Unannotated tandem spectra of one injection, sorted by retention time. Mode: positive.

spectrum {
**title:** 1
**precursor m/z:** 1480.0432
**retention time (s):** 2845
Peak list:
667.4922 | 109 / 704.4544 | 303 / 705.5968 | 203 / 706.6984 | 531 / 717.6710 | 109 / 726.5878 | 157 /
728.4496 | 116 / 752.6224 | 123 / 754.5331 | 132 / 774.4893 | 329 / 775.6873 | 474 / 776.6362 | 999 /
788.5568 | 91 / 1421.0242 | 127
}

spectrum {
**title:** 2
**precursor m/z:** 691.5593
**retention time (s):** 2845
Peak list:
184.0719 | 999 / 185.0755 | 264 / 186.0761 | 124
}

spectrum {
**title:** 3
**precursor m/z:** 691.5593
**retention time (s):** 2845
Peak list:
184.0101 | 999 / 185.0180 | 381 / 186.0296 | 163 / 522.4582 | 125 / 550.5591 | 52 / 567.5146 | 47 /
673.5316 | 182
}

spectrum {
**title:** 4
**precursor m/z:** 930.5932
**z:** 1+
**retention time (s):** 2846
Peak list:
360.1077 | 330 / 469.3851 | 749 / 470.4899 | 898 / 483.3808 | 554 / 484.4724 | 765 / 625.5088 | 530 /
736.5043 | 913 / 745.7134 | 281 / 789.9598 | 247 / 848.8247 | 272 / 872.6976 | 803 / 895.6763 | 389 /
912.6832 | 989 / 913.7264 | 999
}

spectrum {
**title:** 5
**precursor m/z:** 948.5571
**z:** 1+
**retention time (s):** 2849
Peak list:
354.2173 | 209 / 367.2306 | 556 / 387.4750 | 240 / 423.3247 | 232 / 503.3551 | 277 / 552.3939 | 250 /
623.7185 | 288 / 714.4761 | 264 / 754.6200 | 999 / 755.6168 | 248 / 863.8671 | 359 / 890.5688 | 215 /
930.6945 | 679 / 931.7235 | 414
}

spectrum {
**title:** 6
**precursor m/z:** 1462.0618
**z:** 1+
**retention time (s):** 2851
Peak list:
704.5732 | 349 / 705.5188 | 611 / 706.5427 | 749 / 707.5497 | 654 / 708.6475 | 308 / 730.6273 | 362 /
731.5929 | 359 / 732.5780 | 309 / 754.6226 | 246 / 755.5840 | 764 / 756.5791 | 999 / 757.5835 | 683 /
758.5610 | 401 / 1403.0181 | 194
}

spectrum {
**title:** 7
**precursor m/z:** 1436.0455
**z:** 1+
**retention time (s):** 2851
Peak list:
680.5842 | 72 / 704.5331 | 776 / 705.5216 | 969 / 706.5410 | 554 / 707.5929 | 93 / 719.6354 | 135 /
720.5989 | 78 / 730.5537 | 644 / 731.5491 | 999 / 732.5273 | 740 / 744.6044 | 79 / 745.6865 | 133 /
746.6768 | 108 / 1377.0363 | 131
}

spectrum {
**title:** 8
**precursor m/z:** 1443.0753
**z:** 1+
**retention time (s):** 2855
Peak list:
689.5623 | 570 / 690.5475 | 582 / 704.5958 | 31 / 754.5604 | 793 / 755.5520 | 819 / 768.5940 | 95 /
769.4999 | 100 / 937.5698 | 736 / 938.5670 | 999 / 1384.8906 | 33
}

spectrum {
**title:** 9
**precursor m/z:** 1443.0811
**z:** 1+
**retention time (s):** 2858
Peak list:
689.5473 | 511 / 703.6965 | 40 / 739.6564 | 42 / 754.5060 | 719 / 755.2096 | 36 / 768.6697 | 87 /
937.6006 | 999
}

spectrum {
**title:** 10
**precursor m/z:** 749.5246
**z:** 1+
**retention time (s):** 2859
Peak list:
184.0386 | 987 / 185.1266 | 141 / 364.2422 | 288 / 365.3862 | 171 / 385.3724 | 130 / 388.3190 | 346 /
389.3528 | 301 / 496.4416 | 207 / 497.3130 | 195 / 564.6301 | 205 / 577.5996 | 514 / 690.5135 | 498 /
691.4631 | 999 / 731.4811 | 562
}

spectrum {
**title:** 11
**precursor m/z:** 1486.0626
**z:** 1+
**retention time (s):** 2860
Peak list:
730.5488 | 565 / 731.5134 | 999 / 732.5216 | 611 / 744.6568 | 85 / 745.5754 | 107 / 746.6420 | 102 /
754.5414 | 683 / 755.5253 | 930 / 756.5093 | 611 / 768.6290 | 86 / 769.6016 | 128 / 770.5806 | 121 /
782.5389 | 58 / 1427.0270 | 115
}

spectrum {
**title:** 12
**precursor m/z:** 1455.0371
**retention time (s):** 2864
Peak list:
683.3943 | 64 / 701.4564 | 768 / 702.1284 | 77 / 705.7957 | 67 / 715.7319 | 92 / 725.5322 | 53 /
728.6250 | 68 / 754.5514 | 999 / 937.6486 | 632 / 938.8513 | 50 / 949.6791 | 108
}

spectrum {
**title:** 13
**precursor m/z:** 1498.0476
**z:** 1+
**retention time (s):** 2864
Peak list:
705.0322 | 424 / 730.8624 | 389 / 734.4739 | 300 / 742.6475 | 947 / 743.6315 | 519 / 744.5179 | 709 /
754.4632 | 731 / 755.6315 | 999 / 756.5836 | 602 / 768.6743 | 859 / 794.6311 | 402 / 805.5713 | 285 /
806.7543 | 546 / 1438.9204 | 428
}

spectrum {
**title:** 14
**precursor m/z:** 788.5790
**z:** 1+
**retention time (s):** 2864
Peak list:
184.0025 | 702 / 184.9306 | 35 / 577.6095 | 38 / 601.5884 | 35 / 602.6375 | 52 / 603.5732 | 999 /
608.6243 | 55 / 647.5447 | 286 / 730.5280 | 337 / 732.5388 | 50 / 770.5538 | 68
}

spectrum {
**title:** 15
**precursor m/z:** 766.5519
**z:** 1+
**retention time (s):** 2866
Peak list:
184.0015 | 999 / 184.8240 | 75 / 196.0553 | 38 / 378.2901 | 46 / 403.4074 | 39 / 554.4833 | 34 /
577.5532 | 117 / 579.6384 | 121 / 594.8153 | 48 / 597.5786 | 76 / 625.6088 | 198 / 643.4033 | 75 /
707.6768 | 69 / 749.3972 | 163
}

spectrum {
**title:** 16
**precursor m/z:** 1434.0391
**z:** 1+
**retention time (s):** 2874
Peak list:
704.5511 | 818 / 718.5702 | 119 / 730.5232 | 999 / 744.5552 | 112 / 887.5928 | 54 / 913.7190 | 48 /
1374.9244 | 60
}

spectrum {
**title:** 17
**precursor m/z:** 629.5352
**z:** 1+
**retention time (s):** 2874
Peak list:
203.1248 | 31 / 204.0907 | 34 / 269.1565 | 37 / 270.1392 | 58 / 341.2643 | 515 / 342.2575 | 999 /
343.2643 | 547
}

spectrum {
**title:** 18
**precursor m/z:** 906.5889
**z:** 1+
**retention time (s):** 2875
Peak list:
360.1127 | 329 / 392.2492 | 284 / 429.0736 | 289 / 577.6080 | 999 / 578.5318 | 375 / 627.4443 | 310 /
733.7958 | 248 / 742.4656 | 346 / 781.5337 | 227 / 828.6997 | 363 / 847.7083 | 380 / 871.1942 | 502 /
888.6951 | 693 / 889.7302 | 541
}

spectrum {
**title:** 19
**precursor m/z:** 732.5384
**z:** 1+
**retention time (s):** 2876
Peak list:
184.0419 | 999 / 185.0284 | 300 / 186.0106 | 129
}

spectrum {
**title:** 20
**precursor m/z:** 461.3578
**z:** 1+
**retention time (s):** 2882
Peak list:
85.0699 | 231 / 99.0686 | 279 / 141.0531 | 639 / 148.9498 | 93 / 155.0568 | 548 / 289.0472 | 999 /
303.0177 | 804 / 307.1520 | 268 / 321.1951 | 270
}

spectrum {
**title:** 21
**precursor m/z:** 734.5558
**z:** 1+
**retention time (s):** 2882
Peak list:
183.9829 | 999 / 184.9336 | 151 / 185.9782 | 152 / 187.0528 | 31
}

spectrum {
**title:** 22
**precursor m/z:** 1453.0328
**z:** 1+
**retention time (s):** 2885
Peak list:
719.5885 | 491 / 720.4376 | 180 / 721.6032 | 663 / 722.6082 | 354 / 723.6176 | 425 / 731.5612 | 999 /
732.6521 | 737 / 733.6750 | 802 / 734.6935 | 405 / 748.8724 | 186 / 836.0249 | 167 / 914.5442 | 246 /
915.6450 | 248 / 916.4811 | 529
}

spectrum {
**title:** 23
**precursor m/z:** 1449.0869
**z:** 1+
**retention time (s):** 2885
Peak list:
719.6192 | 563 / 720.5380 | 647 / 721.4784 | 35 / 730.5411 | 999 / 731.5366 | 980 / 733.7860 | 36 /
744.5703 | 102 / 745.6198 | 88 / 913.5739 | 298 / 914.5868 | 441 / 1390.9543 | 39
}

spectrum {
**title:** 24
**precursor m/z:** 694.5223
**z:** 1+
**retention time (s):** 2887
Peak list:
184.0721 | 999 / 185.0757 | 242 / 186.0763 | 118
}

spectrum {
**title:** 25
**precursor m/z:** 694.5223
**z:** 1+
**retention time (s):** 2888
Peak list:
184.0475 | 999 / 185.0295 | 284 / 186.0379 | 131 / 336.2370 | 411 / 359.2609 | 157 / 676.4785 | 78
}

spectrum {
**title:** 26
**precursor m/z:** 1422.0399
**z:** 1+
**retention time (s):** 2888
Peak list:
692.5477 | 916 / 706.5787 | 127 / 730.5286 | 999 / 744.5739 | 135 / 875.5542 | 42 / 913.5798 | 55 /
1362.9628 | 53
}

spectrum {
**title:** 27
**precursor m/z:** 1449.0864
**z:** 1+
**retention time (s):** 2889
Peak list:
719.5918 | 641 / 730.5475 | 999 / 731.5061 | 50 / 733.5704 | 55 / 744.6412 | 75 / 902.6266 | 30 /
913.5957 | 406
}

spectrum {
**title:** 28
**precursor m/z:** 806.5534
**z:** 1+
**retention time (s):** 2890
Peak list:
184.0030 | 999 / 184.9948 | 99 / 186.0457 | 42 / 261.9564 | 186 / 482.3700 | 140 / 577.5261 | 189 /
578.5760 | 40 / 623.5126 | 475 / 649.5440 | 46 / 650.4774 | 46 / 651.6688 | 63 / 667.5419 | 183 /
747.5455 | 42 / 790.5930 | 591
}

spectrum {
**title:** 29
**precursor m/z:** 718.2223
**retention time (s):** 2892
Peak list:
183.9604 | 999 / 185.0154 | 192 / 186.0605 | 72 / 371.1514 | 34 / 429.1292 | 63 / 430.1781 | 39 /
431.0642 | 131 / 445.1031 | 52 / 447.1817 | 93 / 669.2256 | 79 / 683.3140 | 123 / 700.5717 | 45
}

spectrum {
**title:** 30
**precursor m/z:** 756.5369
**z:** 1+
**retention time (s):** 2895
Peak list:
184.0133 | 999 / 185.0311 | 233 / 185.9957 | 101
}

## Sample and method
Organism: Mus musculus
Preparation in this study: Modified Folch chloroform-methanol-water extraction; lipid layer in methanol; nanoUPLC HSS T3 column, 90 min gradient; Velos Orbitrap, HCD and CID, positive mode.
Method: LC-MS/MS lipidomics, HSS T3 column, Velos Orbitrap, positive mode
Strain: C57BL/6J
Material: lung
Project: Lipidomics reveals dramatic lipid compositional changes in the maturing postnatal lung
